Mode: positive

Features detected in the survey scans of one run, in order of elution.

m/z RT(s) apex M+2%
243.878 860 2.9e1 -
484.244 861 4.2e1 -
1504.605 861 1.7e1 -
117.965 862 1.5e1 -
493.689 862 1.7e1 -
536.149 863 4.4e1 -
542.156 863 4.1e1 -
302.962 863 3.5e1 -
687.058 863 1.8e1 -
639.078 864 5.0e1 -
510.200 864 1.7e1 -
538.482 864 1.6e1 -
1024.360 864 4.8e1 -
527.199 864 3.0e1 -
781.259 864 2.7e1 -
1018.358 864 2.1e1 -
539.644 865 3.0e1 -
269.086 865 2.8e1 -
827.418 865 2.6e1 -
580.176 865 2.2e1 -
145.956 865 2.0e1 -
270.590 865 6.7e1 -
512.190 865 6.3e1 -
502.684 866 4.1e1 -
514.283 866 2.6e1 -
640.068 866 2.4e1 -
141.958 866 2.0e1 -
270.585 866 7.2e1 -
503.187 866 6.9e1 -
186.978 866 2.6e1 -
701.418 866 2.4e1 -
948.447 867 5.7e1 -
484.237 867 4.9e1 -
291.597 867 4.3e1 -
1504.576 867 3.8e1 -
828.430 867 1.5e1 -
685.077 867 3.6e1 -
686.068 867 2.1e1 -
1019.363 868 4.1e1 -
1020.350 868 2.9e1 -
949.438 868 2.8e1 -
503.684 868 2.7e1 -
545.143 868 1.8e1 -
537.153 868 5.9e1 -
291.591 868 4.5e1 -
271.582 868 3.8e1 -
758.441 868 3.6e1 -
780.270 868 3.4e1 -
781.261 868 2.9e1 -
917.446 868 2.8e1 -
566.529 868 1.4e1 -
578.148 869 6.0e1 -
433.208 869 4.5e1 -
543.147 869 3.5e1 -
781.248 869 3.0e1 -
493.176 869 2.7e1 -
539.654 869 2.3e1 -
735.411 869 2.1e1 -
367.172 869 3.1e1 -
540.649 869 2.8e1 -
528.286 869 2.6e1 -
580.168 869 2.5e1 -
1122.282 869 1.5e1 -
568.092 869 1.4e1 -
542.162 870 4.3e1 -
685.064 870 3.4e1 -
1043.326 870 2.6e1 -
1121.256 870 2.1e1 -
571.427 870 1.7e1 -
564.528 870 1.6e1 -
989.428 870 5.2e1 -
1024.371 870 4.9e1 -
1025.354 870 3.5e1 -
542.152 871 5.4e1 -
948.434 871 3.8e1 -
772.443 871 3.2e1 -
291.099 871 2.7e1 -
269.085 871 2.9e1 -
786.476 872 4.0e1 -
536.154 872 3.5e1 -
512.691 872 3.4e1 -
1018.365 872 2.5e1 -
724.397 872 1.9e1 -
580.536 872 1.5e1 -
607.129 872 1.9e1 -
615.367 872 1.8e1 -
284.906 872 1.7e1 -
454.403 872 1.4e1 -
723.404 873 4.4e1 -
561.378 873 3.8e1 -
182.967 873 2.8e1 -
737.353 873 1.8e1 -
562.358 873 1.7e1 -
634.567 873 1.6e1 -
968.470 873 4.3e1 -
641.069 873 2.6e1 -
502.696 873 2.4e1 -
680.406 873 2.4e1 -
1504.608 873 1.5e1 -
731.363 874 6.1e1 -
537.151 874 4.8e1 -
599.360 874 2.4e1 -
245.872 874 1.6e1 -
758.445 874 7.5e1 -
990.442 874 2.4e1 -
582.565 874 1.6e1 -
496.462 874 1.6e1 -
243.878 875 3.1e1 -
468.250 875 2.3e1 -
564.509 875 2.0e1 -
101.077 875 2.8e1 -
679.370 875 1.5e1 -
522.466 875 1.5e1 -
1045.340 875 1.4e1 -
578.158 876 4.3e1 -
1025.385 876 3.7e1 -
1022.356 876 3.4e1 -
482.425 876 2.3e1 -
506.430 876 2.2e1 -
466.410 876 2.1e1 -
492.426 876 1.9e1 -
1009.398 876 1.8e1 -
542.166 876 5.2e1 -
1024.364 876 3.0e1 -
990.465 876 2.2e1 -
337.257 876 2.0e1 -
592.533 876 1.9e1 -
502.678 876 1.8e1 -
512.682 876 1.7e1 -
486.268 876 1.5e1 -
639.072 877 4.3e1 -
685.078 877 2.8e1 -
314.261 877 7.4e1 -
543.159 877 4.2e1 -
538.166 877 2.5e1 -
560.485 877 1.6e1 -
243.879 878 3.9e1 -
496.436 878 1.9e1 -
291.596 878 3.7e1 -
321.180 878 2.7e1 -
540.510 878 1.7e1 -
141.000 879 4.3e1 -
223.987 879 2.6e1 -
969.476 879 2.4e1 -
145.951 879 2.1e1 -
620.572 879 2.0e1 -
767.379 879 1.7e1 -
588.197 879 3.6e1 -
537.159 879 2.9e1 -
552.520 879 2.0e1 -
738.321 880 7.1e1 -
639.083 880 4.1e1 -
291.601 880 2.9e1 -
389.116 880 2.6e1 -
564.500 880 2.3e1 -
579.139 880 1.8e1 -
642.068 880 1.4e1 -
655.289 880 6.3e1 -
724.319 880 5.8e1 -
367.606 880 4.4e1 -
740.420 880 3.1e1 -
669.308 880 2.3e1 -
335.253 880 2.0e1 -
143.962 881 5.0e1 -
497.277 881 4.8e1 -
617.375 881 4.6e1 -
625.282 881 4.1e1 -
691.388 881 3.3e1 -
524.475 881 1.6e1 -
383.166 881 6.1e1 -
754.446 881 2.5e1 -
685.089 881 2.2e1 -
354.316 882 3.6e1 -
600.373 882 2.9e1 -
626.283 882 2.7e1 -
674.361 882 2.3e1 -
245.874 882 2.2e1 -
576.510 882 1.5e1 -
290.600 883 2.8e1 -
580.533 883 1.9e1 -
554.525 883 1.7e1 -
566.518 883 1.5e1 -
1023.370 883 3.2e1 -
965.469 883 2.8e1 -
482.445 883 1.9e1 -
534.467 883 1.9e1 -
417.220 883 1.8e1 -
548.481 883 1.6e1 -
101.076 884 3.0e1 -
494.440 884 2.9e1 -
304.960 884 2.7e1 -
620.563 884 2.6e1 -
590.521 884 2.1e1 -
142.994 884 2.0e1 -
508.242 884 6.4e1 -
592.535 884 2.6e1 -
186.977 885 4.4e1 -
687.075 885 3.5e1 -
497.280 886 3.2e1 -
596.571 886 2.1e1 -
